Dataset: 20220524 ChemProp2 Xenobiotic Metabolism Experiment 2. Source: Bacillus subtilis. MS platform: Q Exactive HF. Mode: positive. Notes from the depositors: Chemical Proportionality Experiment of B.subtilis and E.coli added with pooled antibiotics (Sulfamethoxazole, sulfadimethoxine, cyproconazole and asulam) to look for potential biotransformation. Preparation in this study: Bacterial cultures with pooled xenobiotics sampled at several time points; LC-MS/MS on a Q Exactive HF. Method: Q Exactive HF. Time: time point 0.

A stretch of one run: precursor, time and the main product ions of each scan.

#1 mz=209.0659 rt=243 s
153.002:5.9
156.998:9.1
171.014:100.0
172.993:12.8
181.076:6.7
185.029:4.2
199.045:35.6

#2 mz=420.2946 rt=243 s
57.070:13.4
71.086:4.4
74.097:100.0
220.151:3.3
220.177:12.6

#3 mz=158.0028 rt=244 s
72.081:4.3
78.998:9.0
97.008:35.2
106.992:22.7
113.060:4.3
125.003:100.0
148.018:4.7

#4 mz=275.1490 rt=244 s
105.121:3.6
153.003:7.0
156.998:9.6
171.014:100.0
172.993:12.6
185.029:4.5
199.045:55.4
209.066:5.1
224.883:8.5
227.076:47.4
247.118:8.0
251.112:7.4
275.149:12.8

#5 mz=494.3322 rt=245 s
57.070:8.3
74.097:100.0
99.044:3.0
218.770:11.6
303.340:4.1

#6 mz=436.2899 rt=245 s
57.071:10.5
74.097:100.0
160.084:3.1
205.260:3.0
220.225:9.5
220.252:11.2
269.880:3.2

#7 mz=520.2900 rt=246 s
57.070:12.8
61.859:4.5
66.441:4.6
74.097:100.0
77.853:4.4
92.767:5.8
125.246:5.0
149.060:5.4
219.657:35.1
269.381:4.8

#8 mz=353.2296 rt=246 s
52.048:4.8
68.065:4.7
353.229:100.0

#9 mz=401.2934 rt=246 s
69.976:4.9
69.992:4.7
74.097:100.0
183.161:9.1
218.903:40.9
303.319:7.4
363.397:5.3

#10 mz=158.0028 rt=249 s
72.081:4.2
78.997:8.3
97.008:35.1
106.992:21.3
113.060:3.6
125.003:100.0
148.018:4.4

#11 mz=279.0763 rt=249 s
108.045:3.8
124.087:6.0
133.065:10.2
149.023:4.2
204.043:5.2
205.076:46.4
219.057:3.8
233.071:55.3
251.081:100.0
279.074:65.7

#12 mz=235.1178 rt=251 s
151.024:12.1
153.003:10.7
155.019:49.0
156.998:15.4
169.034:83.9
171.014:100.0
172.993:9.2
179.055:7.2
183.050:27.9
197.066:86.9
199.045:49.0
207.086:6.9
225.097:80.8
227.076:29.8

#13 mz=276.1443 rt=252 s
155.019:23.5
156.998:5.6
169.034:39.6
171.014:50.3
172.993:6.4
183.050:19.3
197.066:60.7
199.045:40.5
207.086:6.2
219.082:14.4
225.097:100.0
227.076:34.5
235.118:6.5
253.128:85.1

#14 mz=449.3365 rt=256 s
53.052:3.0
58.066:11.7
69.034:4.2
74.097:5.2
83.050:23.8
189.869:3.5
266.210:7.5
357.201:3.5
449.337:100.0

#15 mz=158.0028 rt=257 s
72.081:3.1
78.998:8.2
97.008:35.9
102.092:3.4
106.992:22.1
125.003:100.0
148.018:4.3

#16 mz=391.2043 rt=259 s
70.066:18.3
75.027:6.4
93.037:8.9
121.068:18.7
149.099:12.6
237.130:100.0
266.157:18.1
373.193:5.7
391.204:26.6

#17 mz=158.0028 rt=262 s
57.070:5.6
72.081:4.4
78.998:7.8
97.008:36.4
102.092:14.2
106.992:23.3
113.060:4.2
125.003:100.0
148.018:5.0

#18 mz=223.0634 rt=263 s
57.070:10.4
91.058:18.2
123.080:10.3
209.010:10.0
218.253:100.0
223.064:42.0

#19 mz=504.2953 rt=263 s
57.071:14.1
74.097:100.0
119.086:7.2
135.080:7.4
217.771:30.3
288.788:6.3
303.312:5.8
303.345:9.6
493.153:6.2

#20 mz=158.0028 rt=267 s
72.081:4.1
78.998:8.6
97.008:36.9
102.092:3.9
106.992:22.1
113.060:3.9
125.003:100.0
148.018:4.5

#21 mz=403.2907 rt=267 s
74.097:100.0
84.116:5.6
219.099:18.1
219.126:35.5
251.890:6.1
303.328:7.5
327.346:5.3

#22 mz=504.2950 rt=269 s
57.070:12.0
74.097:100.0
133.065:30.3
217.991:34.2
303.325:3.6
424.490:3.0

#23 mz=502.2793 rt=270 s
57.070:15.7
74.097:100.0
131.969:5.2
139.859:5.0
139.872:5.2
220.870:29.2
261.069:5.8
310.866:6.2

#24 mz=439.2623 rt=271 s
55.031:3.3
57.070:5.2
64.901:3.6
74.097:100.0
80.901:3.4
98.060:3.3
207.761:3.4
224.885:11.0
240.158:6.1
240.196:7.2

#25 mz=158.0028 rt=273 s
72.081:3.8
78.997:7.9
97.008:37.7
102.091:4.3
106.992:22.1
113.060:5.0
125.003:100.0
148.018:5.1

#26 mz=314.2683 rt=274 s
57.019:3.7
57.070:9.6
65.975:4.7
72.081:4.8
74.097:100.0
89.899:5.3
215.219:4.4
219.854:7.8
219.880:25.3
224.263:4.3
268.097:18.0
303.332:5.5

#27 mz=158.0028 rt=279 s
72.081:4.1
78.998:8.6
97.008:37.6
106.992:22.5
113.060:3.9
125.003:100.0
148.018:4.5

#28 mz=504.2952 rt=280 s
57.070:10.5
74.097:100.0
135.081:6.8
146.031:5.5
303.312:5.6

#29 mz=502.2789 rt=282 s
57.070:12.1
74.097:100.0
115.121:3.8
282.342:4.9

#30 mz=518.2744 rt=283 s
55.026:5.1
57.067:4.5
57.070:13.0
74.097:100.0
150.938:5.3
218.794:44.9
303.334:9.1
316.345:5.3

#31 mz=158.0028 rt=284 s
72.081:4.4
78.997:9.3
97.008:37.5
102.092:3.1
106.992:21.0
113.060:4.2
125.002:100.0
148.018:5.2

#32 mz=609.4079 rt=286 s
215.089:4.7
224.888:3.3
255.157:1.2
256.115:1.4
354.187:16.0
393.975:1.3
395.214:2.8
410.287:37.5
480.294:7.6
540.057:1.3
576.387:6.9
577.378:6.7
609.407:100.0

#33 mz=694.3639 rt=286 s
57.070:10.8
69.034:3.0
74.097:100.0

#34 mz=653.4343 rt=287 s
125.113:2.6
253.163:2.8
259.116:6.1
303.319:3.4
326.186:2.8
355.160:2.9
398.216:12.1
421.722:3.4
454.313:38.0
511.742:2.8
524.319:5.9
620.413:8.6
621.409:6.2
653.434:100.0

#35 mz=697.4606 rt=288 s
169.930:2.3
303.141:8.7
442.240:12.6
483.271:2.7
498.340:40.5
509.836:2.3
568.344:5.5
621.979:2.4
664.439:6.9
665.436:8.7
697.460:100.0

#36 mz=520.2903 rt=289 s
57.070:8.8
74.097:100.0
133.065:10.9
219.017:3.7
219.043:17.5

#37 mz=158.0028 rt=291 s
72.081:3.7
78.997:8.8
97.008:35.2
106.992:20.7
113.060:3.8
125.003:100.0
148.018:4.5

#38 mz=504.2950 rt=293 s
57.071:12.8
74.097:100.0
133.065:19.3

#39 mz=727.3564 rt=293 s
70.066:65.0
116.071:23.1
183.149:59.8
211.144:42.2
261.076:27.0
279.087:14.3
303.316:5.5
307.081:38.4
326.205:6.9
358.202:4.9
374.161:100.0
402.155:25.0

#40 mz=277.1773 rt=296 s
87.044:4.4
122.918:3.4
133.064:3.8
218.936:11.5
218.963:18.1
235.169:7.8
277.177:100.0

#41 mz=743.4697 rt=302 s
57.071:3.2
70.066:100.0
74.097:4.7
120.081:7.2
217.133:7.7
224.875:3.7
224.896:6.9
245.128:4.0
256.040:3.6
279.168:4.5
295.164:21.4
376.224:4.8
473.278:15.4
513.669:3.5

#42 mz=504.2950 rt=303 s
57.071:11.3
74.097:100.0
133.065:14.1

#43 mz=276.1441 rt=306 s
151.024:5.4
153.003:5.9
155.019:24.8
156.998:7.2
169.034:40.4
171.014:51.1
183.050:20.9
197.066:64.6
199.045:40.8
207.086:7.3
211.081:5.7
225.097:100.0
227.076:33.5
253.128:84.2

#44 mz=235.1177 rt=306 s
151.024:14.2
153.003:12.8
155.019:48.6
156.998:13.3
169.034:84.4
171.014:100.0
172.993:10.3
179.055:9.6
183.050:28.0
197.066:85.1
199.045:47.4
207.086:6.6
225.097:78.7
227.076:28.9

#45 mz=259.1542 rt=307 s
155.019:51.4
156.998:26.6
169.035:53.9
171.014:100.0
172.993:20.1
179.055:11.5
181.034:13.1
183.050:23.9
197.066:35.3
199.045:40.6
207.086:10.2
225.097:34.4
227.076:34.4
253.128:13.8

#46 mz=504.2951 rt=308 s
57.070:11.1
74.097:100.0
133.065:16.5

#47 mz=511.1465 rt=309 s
74.097:6.6
80.948:10.4
133.066:5.3
160.911:5.3
224.894:14.9
273.839:6.2
357.296:7.5
453.187:100.0

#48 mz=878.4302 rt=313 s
129.054:4.9
133.065:100.0
147.065:3.5
151.075:7.9
279.122:8.1
297.133:16.5
340.903:3.0

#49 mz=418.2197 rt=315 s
119.086:100.0
120.089:97.3
121.092:25.7
122.096:3.6

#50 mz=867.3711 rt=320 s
224.889:19.1
250.914:5.8
289.965:5.8
293.081:5.9
437.192:17.0
453.168:100.0
579.306:6.5
802.379:8.0

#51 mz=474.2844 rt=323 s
57.071:10.9
74.097:100.0
133.065:9.6
219.098:20.5
274.140:3.6

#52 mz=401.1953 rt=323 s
55.055:4.6
74.097:15.1
83.049:5.2
133.065:100.0
218.872:16.1
218.898:4.5

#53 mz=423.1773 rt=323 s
58.927:7.0
74.097:11.3
83.050:7.0
100.850:7.1
101.061:6.6
133.065:16.5
219.280:22.9
223.144:10.5
273.107:8.3
303.339:11.7
423.178:100.0

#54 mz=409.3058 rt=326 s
74.097:14.0
98.060:26.6
136.112:25.8
154.123:15.7
164.107:22.5
182.118:39.1
182.190:90.1
200.128:31.5
218.782:21.2
218.809:28.3
317.296:13.2
363.299:16.7
381.309:16.7
409.300:100.0

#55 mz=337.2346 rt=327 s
69.070:6.1
70.959:5.0
76.975:4.8
95.086:6.8
109.101:10.6
119.054:5.0
119.085:9.5
129.832:5.0
133.065:13.6
208.921:5.6
267.144:5.5
303.306:6.5
303.339:13.8
337.234:100.0

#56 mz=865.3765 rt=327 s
64.936:3.9
93.048:4.5
117.065:4.0
158.088:3.9
219.132:30.1
303.338:4.9
407.760:4.7
437.193:100.0
451.172:65.5
480.564:4.9

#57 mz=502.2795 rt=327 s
57.070:11.2
74.097:100.0
218.836:13.6
303.329:3.2

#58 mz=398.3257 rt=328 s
57.070:9.1
74.097:100.0
114.888:4.7
119.086:12.1
120.089:5.7
123.878:5.4
127.983:4.8
131.046:4.3
133.065:23.9
134.068:16.8

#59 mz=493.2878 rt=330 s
74.097:6.3
109.065:4.1
151.075:15.0
182.117:4.8
200.128:6.3
218.035:44.2
242.136:15.9
264.120:36.5
278.208:13.7
303.317:4.7
332.222:4.8
446.287:100.0
448.266:9.6
493.288:19.5

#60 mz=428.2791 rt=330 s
57.070:12.7
74.097:100.0
119.085:8.4
133.065:9.6
161.878:5.6
267.004:6.1
303.332:8.8
382.904:6.9
410.036:6.7

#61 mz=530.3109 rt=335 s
57.071:10.3
74.097:100.0
119.086:32.2

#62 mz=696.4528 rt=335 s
74.097:4.8
91.101:4.7
153.912:4.0
239.907:4.7
303.141:10.5
360.161:7.1
443.143:4.6
498.339:30.5
568.345:21.1
681.224:4.7
681.429:100.0
696.453:84.9

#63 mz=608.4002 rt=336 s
65.929:4.1
74.097:3.0
215.089:5.2
256.116:4.3
272.110:3.6
303.333:3.0
410.287:28.1
411.211:3.3
480.293:27.4
561.350:3.5
593.376:100.0
593.488:3.2
608.399:90.7

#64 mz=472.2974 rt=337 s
57.071:11.6
74.097:100.0
119.086:24.5
135.080:3.3

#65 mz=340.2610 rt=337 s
57.071:12.6
74.097:100.0
98.985:43.8
105.123:5.1
125.049:5.3
133.065:8.4
155.047:6.7
218.971:38.6
250.012:5.1
303.323:7.1

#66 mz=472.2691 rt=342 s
57.070:11.6
74.097:100.0
119.086:7.1
133.065:4.2
218.154:18.8

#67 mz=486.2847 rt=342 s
57.070:11.4
74.097:100.0
218.782:21.1
303.320:3.6

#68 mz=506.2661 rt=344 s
57.071:10.8
74.097:100.0
119.086:13.3

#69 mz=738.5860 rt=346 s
62.061:11.2
72.045:35.8
95.086:4.2
118.050:100.0

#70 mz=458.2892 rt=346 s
57.071:12.3
74.097:100.0
133.065:4.7
220.869:10.6

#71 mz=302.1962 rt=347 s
169.035:32.7
171.014:27.0
183.051:8.7
195.087:12.8
197.066:49.5
199.045:25.0
209.102:14.4
223.118:28.5
225.097:57.1
227.076:17.1
237.134:22.5
251.149:58.2
253.128:37.2
279.180:100.0

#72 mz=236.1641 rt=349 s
57.070:9.6
58.074:5.2
88.022:9.9
151.063:45.8
166.086:66.9
169.969:14.1
180.109:6.8
202.259:4.0
213.012:98.9
236.165:100.0

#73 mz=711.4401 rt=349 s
92.111:5.8
118.050:7.5
202.253:7.1
303.141:26.0
344.166:6.5
498.340:99.5
569.304:6.7
664.438:100.0
711.439:34.0

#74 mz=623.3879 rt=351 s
53.038:3.4
56.988:3.6
89.060:3.8
109.141:3.1
215.089:15.3
219.062:24.5
219.088:6.2
256.113:4.6
343.216:8.3
410.287:100.0
439.679:3.7
521.332:4.9
576.386:89.9
623.380:47.8

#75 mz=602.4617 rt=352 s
57.070:10.4
74.097:100.0
89.060:8.8
119.086:4.1
132.915:3.2
218.930:26.5
229.034:3.6
561.544:3.7

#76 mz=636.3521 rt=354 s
57.070:12.7
74.097:100.0
133.065:44.0
220.847:6.1
279.121:4.4

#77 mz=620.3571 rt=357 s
57.071:14.6
74.097:100.0
111.044:3.1
119.086:36.0
120.089:4.8
129.054:3.6
133.065:49.5
218.988:5.7
219.016:8.7
279.122:4.0

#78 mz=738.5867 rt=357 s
62.061:10.9
69.071:3.7
72.045:39.3
83.086:3.1
95.086:3.3
118.050:100.0
339.289:3.1

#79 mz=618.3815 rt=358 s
57.071:11.4
74.097:100.0
119.086:72.3
133.065:3.9

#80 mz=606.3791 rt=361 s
57.070:12.1
71.967:4.8
74.097:100.0
119.086:84.9
133.065:11.2
135.080:9.6
218.965:39.4
303.319:7.6
313.847:5.1
480.320:4.9
587.739:6.2

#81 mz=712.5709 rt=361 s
62.061:11.6
72.045:39.6
95.086:3.1
100.039:3.0
118.050:100.0
224.926:3.5

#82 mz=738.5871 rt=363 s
62.061:10.6
69.070:3.3
72.045:38.6
74.097:3.6
95.086:3.3
100.040:3.0
118.050:100.0

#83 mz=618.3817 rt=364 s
57.071:12.7
69.034:3.1
74.097:100.0
119.086:94.5
133.065:9.4
173.098:3.0
224.936:5.2

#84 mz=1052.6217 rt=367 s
286.113:12.3
289.149:13.7
365.252:19.3
369.138:17.4
453.243:9.6
476.283:8.5
498.265:13.9
670.451:15.8
688.464:5.4
710.444:31.0
711.402:6.5
729.418:6.5
1034.612:30.6
1052.622:100.0

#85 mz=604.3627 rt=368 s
57.071:11.9
74.097:100.0
119.086:77.8
133.065:11.5
263.128:5.8

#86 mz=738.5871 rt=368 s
62.061:10.9
69.070:3.3
72.045:36.5
118.050:100.0

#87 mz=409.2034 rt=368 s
57.070:5.0
74.097:9.3
83.050:7.0
93.037:4.7
95.016:7.4
105.070:3.9
133.065:100.0
173.099:23.3
199.115:8.9
203.109:5.5
217.917:13.1
217.944:22.2
241.125:4.6
303.320:5.2

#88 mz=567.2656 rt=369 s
63.028:4.0
74.097:11.8
90.977:7.7
113.130:3.9
158.964:7.0
177.922:3.6
224.901:4.8
224.923:9.9
525.214:30.0
549.254:7.8
567.265:100.0

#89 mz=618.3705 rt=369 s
57.071:12.3
74.097:100.0
119.086:11.5
133.065:3.9
254.962:3.8
303.315:3.7
303.347:4.2
311.026:3.5
327.055:6.6
355.087:10.7
369.103:3.6
381.105:5.0
383.119:17.3
425.166:4.8

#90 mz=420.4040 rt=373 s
57.071:11.9
74.097:100.0
218.232:11.0
218.259:6.1
252.050:3.2

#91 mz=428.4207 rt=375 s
57.070:10.4
71.061:12.9
72.045:5.8
74.097:100.0
89.071:4.8
310.310:3.2
